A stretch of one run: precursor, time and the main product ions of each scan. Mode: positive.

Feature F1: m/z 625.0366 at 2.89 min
393.9721 2%
455.9886 2%
475.9935 3%
477.9901 4%
540.0070 11%
558.0170 4%
622.0290 100%
623.0320 17%

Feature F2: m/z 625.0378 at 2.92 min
393.9709 3%
455.9890 2%
475.9940 3%
477.9892 5%
540.0063 11%
558.0169 4%
622.0287 100%
623.0316 17%

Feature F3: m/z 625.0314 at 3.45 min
393.9701 2%
455.9868 2%
475.9931 3%
477.9898 4%
540.0059 11%
558.0179 3%
622.0287 100%
623.0310 18%

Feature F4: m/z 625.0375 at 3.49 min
393.9713 2%
455.9874 2%
475.9937 2%
477.9890 4%
540.0062 11%
558.0176 3%
622.0285 100%
623.0313 18%

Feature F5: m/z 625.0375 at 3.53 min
393.9713 2%
455.9875 2%
475.9933 2%
477.9890 4%
540.0061 11%
558.0167 4%
622.0287 100%
623.0324 18%

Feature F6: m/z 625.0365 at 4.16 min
393.9717 2%
475.9948 3%
477.9890 4%
540.0060 12%
558.0155 4%
622.0284 100%
623.0308 18%

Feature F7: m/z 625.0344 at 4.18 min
393.9714 2%
455.9892 2%
475.9938 2%
477.9892 4%
540.0067 11%
558.0170 4%
622.0289 100%
623.0317 17%

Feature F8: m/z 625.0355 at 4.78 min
393.9702 3%
455.9872 2%
475.9940 3%
477.9893 4%
540.0062 12%
558.0164 4%
622.0286 100%
623.0314 18%

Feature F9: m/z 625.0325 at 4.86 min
393.9712 2%
455.9860 2%
475.9929 3%
477.9896 4%
540.0058 11%
558.0167 4%
622.0287 100%
623.0315 18%

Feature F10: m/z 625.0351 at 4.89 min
393.9720 2%
455.9866 2%
475.9942 3%
477.9899 4%
540.0070 11%
558.0168 4%
622.0288 100%
623.0315 18%

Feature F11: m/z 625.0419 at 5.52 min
393.9710 2%
475.9942 3%
477.9917 4%
540.0059 10%
558.0156 4%
622.0289 100%
623.0319 18%

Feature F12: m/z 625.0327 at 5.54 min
393.9704 3%
455.9871 2%
475.9936 2%
477.9879 4%
540.0065 12%
558.0173 4%
622.0286 100%
623.0318 18%

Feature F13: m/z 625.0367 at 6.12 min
393.9711 3%
455.9890 2%
475.9936 3%
477.9908 4%
540.0065 11%
558.0169 4%
622.0292 100%
623.0323 17%

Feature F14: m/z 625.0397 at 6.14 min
393.9708 3%
455.9890 2%
475.9940 2%
477.9905 4%
540.0061 11%
558.0159 3%
622.0286 100%
623.0312 18%

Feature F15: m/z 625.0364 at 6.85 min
393.9712 3%
475.9936 2%
477.9894 4%
540.0071 11%
558.0159 3%
622.0289 100%
623.0317 18%

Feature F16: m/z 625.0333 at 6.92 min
393.9720 3%
475.9936 3%
477.9898 4%
540.0065 11%
558.0176 3%
622.0284 100%
623.0315 17%

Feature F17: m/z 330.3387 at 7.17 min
70.0647 4%
106.0872 4%
312.3289 16%
313.3265 5%
330.3378 100%

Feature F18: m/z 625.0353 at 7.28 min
393.9716 2%
455.9887 2%
475.9941 2%
477.9889 4%
540.0063 10%
558.0175 3%
622.0287 100%
623.0312 18%

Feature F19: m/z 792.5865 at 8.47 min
86.0966 6%
124.9976 4%
146.9804 16%
184.0744 100%
185.0763 8%
186.0801 4%
341.3074 4%
585.5266 3%
605.5015 3%
605.5516 12%
606.5530 3%
653.5479 9%
654.5683 3%
729.4817 4%
730.4830 11%
731.4933 4%
789.5535 11%
790.5687 5%
792.5953 7%

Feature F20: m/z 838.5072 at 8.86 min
86.0965 7%
109.0998 7%
146.9830 26%
184.0733 40%
263.2450 6%
313.2747 6%
575.5032 100%
576.5081 49%
577.5106 12%
597.4855 16%
599.4883 6%
651.5311 9%
652.6014 13%
653.6113 6%
721.4762 30%
722.4845 11%
776.6031 11%
777.5937 10%
780.5473 67%
781.5518 23%
782.5561 9%
835.6697 10%

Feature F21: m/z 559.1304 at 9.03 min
224.0599 2%
225.0616 3%
284.0497 2%
299.0587 3%
301.0538 3%
355.0665 3%
357.0633 7%
559.1302 100%

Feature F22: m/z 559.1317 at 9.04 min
225.0614 4%
227.0407 3%
281.0521 2%
283.0504 3%
286.0130 3%
287.0058 2%
299.0597 4%
356.0695 2%
357.0697 5%
358.0789 4%
559.1320 100%

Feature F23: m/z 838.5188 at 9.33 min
146.9815 29%
184.0731 100%
207.9969 11%
575.5038 69%
576.5049 48%
597.4888 17%
598.4899 15%
651.5314 11%
652.5347 8%
652.5977 12%
653.5544 10%
653.6092 17%
655.5641 10%
656.5651 9%
721.4774 16%
722.4727 8%
776.5916 18%
777.5945 19%
780.5504 36%
781.5607 13%
835.6701 17%
836.6630 13%

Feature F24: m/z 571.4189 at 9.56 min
123.0412 10%
197.0763 7%
283.2668 6%
284.2975 14%
311.2955 9%
568.5670 19%
569.3000 6%
569.5696 8%
571.4192 100%

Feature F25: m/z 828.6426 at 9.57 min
124.9979 6%
146.9785 8%
184.0725 100%
185.0791 6%
207.9991 4%
283.9997 7%
305.9915 6%
306.2812 7%
687.6287 39%
688.6362 18%
689.6288 5%
746.4830 6%
769.4775 7%
773.5134 5%
824.6610 5%
825.6494 5%

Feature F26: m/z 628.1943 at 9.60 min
73.0474 10%
149.0446 8%
207.0329 10%
223.0629 48%
224.0634 12%
225.0424 20%
266.9980 21%
268.9946 7%
281.0536 14%
285.0098 25%
286.0105 14%
299.0626 37%
300.0652 7%
341.0203 12%
355.0688 100%
356.0731 31%
357.0677 19%
359.0280 8%
371.1024 17%
372.1023 7%
429.0901 8%
430.0922 8%

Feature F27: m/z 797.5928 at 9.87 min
125.0003 2%
184.0737 100%
185.0775 6%
655.5667 26%
656.5701 10%
657.5691 3%
794.6069 5%
795.6086 4%

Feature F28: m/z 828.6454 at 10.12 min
86.0955 5%
145.1013 4%
146.9814 9%
184.0738 100%
185.0747 4%
337.2748 4%
627.5304 10%
649.5154 20%
650.5237 9%
685.6179 3%
687.6267 34%
688.6327 26%
689.6249 3%
764.5496 3%
773.5165 13%
774.5392 5%

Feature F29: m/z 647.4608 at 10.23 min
147.1189 6%
184.0721 6%
291.1179 5%
347.1793 14%
403.2407 7%
441.2897 15%
591.3843 5%
645.4644 4%
647.4590 100%

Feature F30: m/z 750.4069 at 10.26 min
107.0847 2%
120.9656 4%
184.0728 37%
185.0781 4%
203.1811 2%
284.8167 3%
313.2735 8%
314.2746 3%
337.2757 7%
338.2926 3%
361.2758 5%
362.2763 2%
364.2567 3%
387.2852 3%
389.3007 4%
392.2894 2%
570.5208 3%
707.5021 3%
709.3815 100%
710.3835 56%
711.3790 61%
712.3840 20%

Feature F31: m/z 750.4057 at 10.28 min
120.9649 3%
135.1172 2%
177.1605 2%
184.0747 39%
313.2738 8%
337.2723 5%
361.2737 5%
389.3033 3%
391.3190 3%
392.2977 3%
570.5169 2%
611.5376 2%
613.5544 2%
709.3811 100%
710.3845 56%
711.3787 60%
712.3809 22%
713.3832 4%
748.6059 3%

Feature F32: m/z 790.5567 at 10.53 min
124.9991 2%
146.9809 2%
184.0738 100%
185.0765 6%
263.2373 3%
337.2763 2%
341.3033 2%
603.5358 30%
604.5374 16%
605.5451 6%
606.5562 3%

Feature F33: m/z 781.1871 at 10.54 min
146.9836 2%
184.0733 100%
185.0767 6%
223.0651 2%
299.0593 3%
355.0715 3%
356.0688 4%
357.0688 4%
359.0276 2%
387.2937 2%
781.1868 43%

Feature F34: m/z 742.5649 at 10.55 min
147.0662 9%
149.0454 15%
167.0555 8%
184.0736 100%
221.0844 8%
225.0430 5%
239.0954 8%
281.0508 24%
282.0504 6%
299.0611 34%
300.0637 10%
301.0604 7%
306.2794 48%
307.2820 11%
308.2947 32%
309.2983 7%
337.2746 5%
341.0179 12%
344.9756 5%
355.0706 6%
359.0305 18%
415.0369 8%

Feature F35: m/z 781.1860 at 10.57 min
86.0963 2%
184.0730 100%
185.0759 3%
223.0638 2%
355.0721 4%
356.0675 3%
357.0681 5%
387.2904 3%
781.1874 43%

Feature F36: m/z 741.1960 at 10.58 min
149.0444 5%
167.0553 6%
184.0733 100%
185.0787 3%
221.0831 3%
225.0426 3%
239.0961 4%
281.0521 12%
299.0606 17%
300.0653 4%
301.0597 3%
306.2794 50%
307.2841 11%
308.2954 32%
309.2974 8%
337.2715 5%
341.0190 4%
355.0691 7%
359.0298 6%
415.0385 5%
433.2296 10%
603.5352 6%

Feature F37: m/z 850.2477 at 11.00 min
73.0465 7%
223.0652 21%
224.0635 8%
225.0422 8%
267.0007 8%
281.0519 18%
285.0100 15%
297.0825 11%
299.0627 27%
301.0601 8%
341.0177 15%
355.0688 100%
356.0696 35%
357.0696 15%
359.0313 25%
360.0316 9%
371.1011 39%
372.1037 14%
415.0385 10%
429.0887 26%
430.0922 10%
445.1173 9%

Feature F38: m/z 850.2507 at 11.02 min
223.0637 15%
239.0941 5%
267.0011 8%
281.0510 20%
285.0111 16%
297.0830 7%
299.0623 22%
300.0610 6%
341.0208 11%
355.0694 100%
356.0707 44%
357.0710 18%
359.0274 26%
360.0258 6%
361.0298 6%
371.1003 33%
372.1021 9%
373.0920 9%
429.0869 17%
430.0880 11%
445.1204 8%
446.1229 8%

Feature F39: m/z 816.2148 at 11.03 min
147.0667 8%
149.0429 10%
184.0739 100%
185.0781 16%
221.0851 14%
225.0433 9%
239.0930 14%
240.0956 8%
281.0520 17%
282.0521 6%
285.0094 10%
286.0079 6%
299.0625 28%
300.0627 11%
301.0579 8%
355.0698 67%
356.0702 20%
357.0657 7%
359.0298 10%
360.0294 8%
415.0410 9%
429.0891 6%

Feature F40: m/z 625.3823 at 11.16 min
393.9721 3%
455.9882 3%
475.9949 3%
477.9892 5%
540.0068 11%
541.0096 2%
558.0164 4%
622.0289 100%
623.0317 27%

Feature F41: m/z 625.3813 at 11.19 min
393.9714 2%
455.9870 2%
475.9945 3%
477.9899 5%
540.0060 11%
541.0096 2%
558.0168 4%
622.0287 100%
623.0311 26%

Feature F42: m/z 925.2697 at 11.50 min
223.0625 12%
225.0449 6%
281.0508 10%
285.0119 13%
297.0856 7%
299.0638 26%
300.0628 5%
341.0192 17%
342.0220 7%
355.0700 100%
356.0696 39%
357.0687 17%
359.0292 27%
360.0275 6%
371.1007 31%
372.1022 17%
373.0959 12%
415.0326 7%
429.0895 43%
430.0875 13%
431.0847 5%
446.1206 7%

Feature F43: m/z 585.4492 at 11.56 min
115.9623 2%
223.0954 2%
529.3870 7%
585.4474 100%

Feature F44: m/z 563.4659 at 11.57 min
111.0434 6%
181.0501 11%
209.1182 100%
210.1179 10%
237.1111 57%
282.2819 13%
299.3080 5%
560.3765 5%
560.5179 11%
561.3265 6%
561.3971 33%

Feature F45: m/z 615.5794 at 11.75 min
613.5522 12%
615.5803 100%

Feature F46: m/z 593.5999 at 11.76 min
115.9640 4%
117.9600 3%
123.0456 3%
207.0983 4%
282.2840 4%
309.3243 21%
310.3108 100%
311.3134 38%
312.3151 7%
327.3397 38%
328.3363 9%
329.3578 4%
590.3842 5%
590.4417 5%
593.5969 12%

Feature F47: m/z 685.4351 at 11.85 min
685.4353 100%

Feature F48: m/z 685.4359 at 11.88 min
685.4354 100%

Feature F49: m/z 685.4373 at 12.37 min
213.0461 4%
237.1083 3%
685.4359 100%

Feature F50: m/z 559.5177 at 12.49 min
295.1447 5%
559.5179 100%

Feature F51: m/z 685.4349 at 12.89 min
223.0949 4%
237.1075 7%
481.2460 4%
669.5559 4%
685.4347 100%

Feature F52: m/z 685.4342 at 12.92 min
158.9673 5%
267.1303 4%
365.2016 5%
683.3403 5%
685.4366 100%

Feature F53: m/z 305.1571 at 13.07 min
80.0507 4%
91.0536 5%
167.9951 13%
284.2930 4%
303.1423 14%
303.3168 5%
305.1569 100%

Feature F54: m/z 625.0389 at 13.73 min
393.9706 2%
455.9883 2%
475.9933 2%
477.9895 4%
540.0062 11%
558.0168 4%
622.0286 100%
623.0316 18%

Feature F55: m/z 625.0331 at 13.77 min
393.9711 2%
455.9875 2%
475.9945 2%
477.9895 4%
540.0059 12%
558.0165 4%
622.0285 100%
623.0321 17%

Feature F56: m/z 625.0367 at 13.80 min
393.9716 2%
455.9875 2%
475.9943 2%
477.9902 4%
540.0067 11%
558.0170 3%
622.0286 100%
623.0311 18%

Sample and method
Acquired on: maXis
This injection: blank or medium control
Sample: material: food; method: C18 RP-UPLC, Bruker maXis Impact QTOF; extract: ethanol
Dataset: ONR - Human Diet - QTOF
Keywords: food
